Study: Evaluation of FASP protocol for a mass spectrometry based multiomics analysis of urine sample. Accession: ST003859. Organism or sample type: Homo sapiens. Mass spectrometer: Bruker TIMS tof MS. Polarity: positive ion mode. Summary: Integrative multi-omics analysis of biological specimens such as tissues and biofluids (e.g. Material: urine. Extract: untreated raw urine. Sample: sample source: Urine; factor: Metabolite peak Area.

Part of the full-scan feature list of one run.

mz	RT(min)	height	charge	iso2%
381.185	9.14	6.8e3	1	-
473.246	9.14	3.8e3	-	-
333.237	9.14	2.7e3	-	-
197.150	9.14	2.7e3	-	-
413.172	9.14	2.7e3	-	-
549.259	9.14	2.6e3	1	-
202.213	9.14	4.1e3	1	-
452.242	9.14	3.2e3	1	-
69.069	9.14	2.7e3	-	-
509.265	9.14	1.8e3	-	-
751.402	9.15	4.6e3	1	-
475.261	9.15	2.4e3	-	-
314.728	9.15	2.2e3	-	-
255.155	9.16	7.4e3	1	-
292.153	9.16	5.1e3	-	-
256.210	9.16	3.9e3	-	-
275.126	9.16	2.4e3	-	-
316.189	9.17	7.5e3	1	-
423.159	9.17	1.9e3	1	-
301.212	9.18	9.4e3	-	-
313.212	9.18	9.1e3	-	-
603.303	9.18	8.1e3	1	-
297.216	9.18	7.6e3	1	-
290.265	9.18	6.9e3	1	-
326.228	9.18	6.0e3	1	-
489.240	9.18	5.2e3	1	-
94.031	9.18	3.7e3	-	-
247.129	9.18	2.7e3	-	-
274.140	9.18	2.1e3	-	-
239.136	9.18	2.0e3	-	-
474.250	9.18	1.9e3	-	-
295.201	9.19	5.8e3	1	-
585.293	9.19	4.6e3	1	-
290.137	9.19	2.0e3	-	-
1049.516	9.19	1.9e3	1	29
521.230	9.21	3.4e3	-	-
306.239	9.21	2.0e3	-	-
341.115	9.21	1.9e3	-	-
272.145	9.22	4.4e3	1	-
219.171	9.22	3.9e3	1	-
269.186	9.24	4.9e3	1	-
317.206	9.24	3.0e3	-	-
251.175	9.24	2.5e3	-	-
450.169	9.25	5.9e3	-	-
221.077	9.25	5.7e3	1	-
700.380	9.25	5.4e3	1	12
389.174	9.25	4.3e3	-	-
245.088	9.25	3.1e3	-	-
299.195	9.25	2.8e3	-	-
203.067	9.25	2.6e3	-	-
1065.511	9.25	1.9e3	1	-
558.283	9.25	1.8e3	1	-
173.057	9.25	1.7e3	-	-
541.123	9.26	5.9e3	-	-
579.173	9.26	2.5e3	1	-
519.142	9.27	3.6e3	-	-
233.077	9.27	3.0e3	-	-
253.151	9.27	2.3e3	-	-
161.057	9.27	2.0e3	-	-
350.234	9.28	5.6e3	-	-
283.201	9.28	3.0e3	-	-
76.038	9.28	2.0e3	-	-
451.172	9.28	1.7e3	-	-
319.221	9.29	4.1e3	-	-
320.144	9.29	3.7e3	1	-
195.135	9.30	8.5e3	1	-
440.240	9.30	3.3e3	-	-
429.167	9.30	2.1e3	-	-
273.216	9.30	2.0e3	1	-
223.093	9.30	1.8e3	-	-
411.156	9.31	8.4e3	1	-
213.145	9.31	8.0e3	-	-
287.196	9.31	7.6e3	-	-
503.218	9.31	2.6e3	1	-
406.201	9.31	1.9e3	-	-
170.057	9.33	9.3e3	-	-
115.052	9.33	3.4e3	-	-
397.227	9.33	2.8e3	-	-
311.196	9.34	4.3e3	-	-
343.112	9.34	3.1e3	-	-
536.168	9.34	3.0e3	1	-
382.253	9.34	1.9e3	1	-
307.092	9.35	3.5e3	-	-
494.286	9.35	3.3e3	1	-
501.131	9.35	2.7e3	-	-
200.125	9.35	5.1e3	-	-
489.224	9.35	2.4e3	1	-
542.126	9.35	2.3e3	-	-
253.191	9.37	9.3e3	-	-
450.209	9.37	4.1e3	-	-
315.129	9.37	2.8e3	1	-
543.283	9.38	8.2e3	1	-
500.278	9.38	6.3e3	1	8
229.122	9.38	5.4e3	1	-
506.288	9.38	3.5e3	1	-
384.268	9.38	2.1e3	-	-
204.083	9.39	8.2e3	-	-
466.309	9.39	3.3e3	1	-
442.164	9.39	2.4e3	-	-
462.169	9.40	7.7e3	-	-
486.166	9.40	4.5e3	1	-
297.164	9.40	3.0e3	1	-
351.247	9.40	2.2e3	1	-
253.176	9.40	1.8e3	-	-
222.094	9.41	2.0e3	-	-
412.278	9.41	2.0e3	1	-
430.289	9.42	5.2e3	1	-
305.206	9.42	3.2e3	-	-
239.160	9.42	3.1e3	-	-
245.151	9.42	1.8e3	-	-
602.290	9.43	9.5e3	-	-
316.265	9.43	2.4e3	-	-
263.160	9.43	2.1e3	1	-
463.172	9.44	2.4e3	-	-
449.245	9.44	2.3e3	-	-
254.194	9.44	2.2e3	-	-
558.179	9.44	2.1e3	1	-
415.188	9.44	1.8e3	-	-
289.212	9.45	6.1e3	1	-
483.251	9.47	2.6e3	-	-
518.288	9.48	4.2e3	1	-
223.093	9.49	3.2e3	-	-
257.171	9.49	1.9e3	-	-
253.177	9.49	1.7e3	-	-
345.164	9.50	3.5e3	1	-
450.209	9.52	4.5e3	1	-
453.167	9.52	2.9e3	-	-
237.145	9.52	5.7e3	-	-
457.197	9.52	2.9e3	-	-
399.195	9.53	3.2e3	-	-
343.131	9.53	2.2e3	-	-
555.138	9.53	2.0e3	-	-
472.210	9.53	2.0e3	-	-
501.255	9.53	1.8e3	1	-
507.215	9.53	1.8e3	1	-
593.188	9.53	1.8e3	1	-
277.139	9.54	8.2e3	1	-
454.176	9.54	3.3e3	1	-
279.154	9.54	2.7e3	1	24
165.088	9.55	4.5e3	-	-
232.982	9.55	3.4e3	-	-
307.158	9.55	3.4e3	1	-
259.129	9.55	2.5e3	-	-
268.150	9.55	2.5e3	-	-
339.117	9.55	2.2e3	-	-
241.176	9.55	1.9e3	-	-
302.170	9.56	4.4e3	-	-
334.123	9.56	3.8e3	-	-
201.051	9.56	3.6e3	-	-
421.104	9.56	2.7e3	-	-
130.048	9.56	2.1e3	-	-
261.145	9.56	1.9e3	-	-
318.205	9.57	6.4e3	1	-
311.157	9.57	5.7e3	1	-
356.238	9.57	2.4e3	1	-
363.211	9.58	4.9e3	1	-
181.083	9.58	3.1e3	-	-
551.201	9.58	2.1e3	-	-
317.206	9.58	1.9e3	-	-
541.267	9.59	4.1e3	1	-
305.206	9.59	4.1e3	1	-
284.124	9.59	2.0e3	-	-
498.262	9.60	4.4e3	1	-
362.229	9.60	1.9e3	1	-
511.282	9.60	1.8e3	-	-
503.217	9.61	7.0e3	1	-
268.096	9.61	2.9e3	-	-
215.161	9.61	2.3e3	-	-
465.241	9.62	9.6e3	1	-
477.166	9.62	3.2e3	-	-
197.078	9.62	2.2e3	-	-
549.259	9.63	4.5e3	1	-
315.227	9.63	3.8e3	-	-
353.189	9.63	2.0e3	1	-
236.125	9.63	1.9e3	-	-
333.237	9.64	4.3e3	1	-
544.303	9.64	2.6e3	-	-
335.180	9.64	1.8e3	-	-
269.171	9.65	2.1e3	-	-
269.186	9.66	4.7e3	1	-
553.286	9.66	3.2e3	1	-
349.232	9.67	9.1e3	1	-
331.221	9.67	6.9e3	1	-
525.261	9.68	5.0e3	1	-
547.243	9.68	3.4e3	1	-
555.301	9.68	2.5e3	1	-
233.077	9.68	1.8e3	-	-
466.309	9.69	3.9e3	1	-
412.278	9.69	2.0e3	-	-
378.221	9.69	1.9e3	-	-
237.181	9.69	8.5e3	1	-
413.210	9.69	2.6e3	-	-
448.299	9.69	1.9e3	-	-
223.166	9.71	5.8e3	-	-
273.217	9.71	2.0e3	-	-
490.200	9.72	8.8e3	1	-
435.192	9.72	3.0e3	1	-
201.160	9.72	2.8e3	-	-
395.200	9.72	2.7e3	1	-
340.243	9.73	8.5e3	1	-
